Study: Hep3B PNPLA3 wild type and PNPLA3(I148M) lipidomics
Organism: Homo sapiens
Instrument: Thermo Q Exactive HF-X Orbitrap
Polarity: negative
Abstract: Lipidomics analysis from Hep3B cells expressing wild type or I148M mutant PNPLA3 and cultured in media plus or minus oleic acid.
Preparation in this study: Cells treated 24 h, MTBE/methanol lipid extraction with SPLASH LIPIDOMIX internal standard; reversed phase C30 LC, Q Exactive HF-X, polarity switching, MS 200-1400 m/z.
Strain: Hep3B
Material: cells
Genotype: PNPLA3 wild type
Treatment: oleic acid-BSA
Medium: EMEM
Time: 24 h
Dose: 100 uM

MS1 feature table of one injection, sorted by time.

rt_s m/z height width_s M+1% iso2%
97 415.3177 4.0e4 9 29 -
97 378.2862 3.8e4 8 21 -
98 353.2004 3.1e5 6 20 3
98 221.1544 5.4e4 10 16 -
102 397.2264 1.7e5 6 18 -
104 512.2992 1.1e5 9 29 -
105 441.2526 9.5e4 6 18 -
106 339.1997 1.7e5 28 - -
106 391.2854 9.4e4 8 27 -
106 485.2788 4.8e4 6 - -
106 557.2885 4.3e4 6 32 -
107 612.3305 5.4e4 10 35 -
109 524.2780 2.9e5 6 29 5
111 250.1446 2.0e5 14 14 -
111 588.3305 1.1e5 13 36 -
114 450.2624 6.9e4 11 29 -
114 478.2938 4.9e4 12 47 -
115 564.3304 7.5e4 19 44 -
117 476.2778 5.8e4 7 25 -
121 526.2934 4.7e4 7 31 -
122 597.3042 4.6e4 6 28 -
124 483.2726 7.8e4 8 27 -
126 526.3147 1.3e5 9 27 -
128 337.2053 1.7e5 6 19 -
129 378.1533 2.1e5 16 23 -
131 597.3041 5.0e4 6 - -
134 552.3305 4.1e4 11 34 -
135 340.2031 3.8e4 24 - -
140 590.3462 4.6e4 18 36 -
142 381.2315 1.1e5 7 20 -
145 699.3808 7.1e4 6 34 -
148 473.2823 2.0e5 7 29 -
149 425.2576 6.3e4 7 26 -
150 278.1760 1.4e5 16 18 -
152 482.3154 5.1e4 9 - -
152 676.3054 4.8e4 8 - -
153 210.9686 6.8e4 57 - -
153 401.0824 4.7e4 30 - -
154 540.0975 4.0e4 6 - -
154 608.3178 1.9e5 11 34 -
154 314.1121 9.1e4 116 - -
154 214.4513 8.7e4 22 - -
154 212.9644 4.2e4 38 - -
154 301.0998 3.8e4 36 - -
155 255.2329 6.9e4 11 - -
155 1035.6622 4.5e4 7 - -
157 214.4480 9.6e4 20 - -
157 520.2649 6.3e4 5 - -
158 321.2101 1.4e5 6 - -
158 515.2622 1.1e5 7 31 -
158 441.2467 7.0e4 18 - -
161 297.0589 4.2e4 68 - -
161 566.3720 4.2e4 4 - -
162 299.9188 1.5e5 20 - -
162 573.1411 5.0e4 11 - -
163 777.3520 6.0e4 8 - -
163 1101.7812 5.6e4 5 - -
163 709.3651 5.2e4 14 - -
163 577.4129 4.1e4 5 - -
164 641.3772 2.2e5 9 43 -
164 512.3625 9.8e4 7 - -
164 573.6366 5.8e4 7 - -
164 703.3482 4.4e4 13 - -
164 430.0688 4.2e4 11 - -
165 232.9862 1.7e5 26 - -
165 384.9350 8.0e4 27 - -
165 634.3336 7.4e4 17 - -
165 302.8277 4.2e4 12 - -
165 573.6478 4.1e4 9 - -
165 407.1687 4.1e4 17 - -
165 567.3237 4.1e4 10 - -
165 553.3251 1.5e5 6 - -
165 275.0761 1.0e5 27 - -
165 288.2925 6.7e4 9 - -
165 256.9549 4.9e4 21 - -
165 344.9787 4.6e4 11 - -
166 348.9539 5.1e4 25 - -
167 271.0158 1.8e5 26 - -
167 546.2808 7.9e4 7 - -
167 281.2485 4.2e4 23 - -
168 423.2751 7.6e4 9 - -
170 491.2623 1.5e5 13 32 -
170 413.2462 3.9e4 10 - -
177 301.2171 4.8e4 11 25 -
179 339.2325 3.9e4 12 - -
182 524.3356 1.5e5 12 27 -
186 599.3201 2.7e5 6 28 7
186 436.2830 1.2e5 8 29 -
189 526.3513 1.2e5 12 32 -
191 438.2988 5.2e4 7 24 -
191 494.3251 4.2e4 11 34 -
194 271.2279 9.5e4 7 19 -
195 466.2937 1.2e5 7 25 6
196 462.2991 4.0e4 8 24 -
196 537.3198 3.8e4 7 27 -
199 552.3674 3.8e4 15 37 15
208 327.2329 8.3e4 11 23 -
222 353.1427 6.2e4 12 - -
222 348.9540 5.2e4 25 - -
226 253.2171 8.2e4 13 20 -
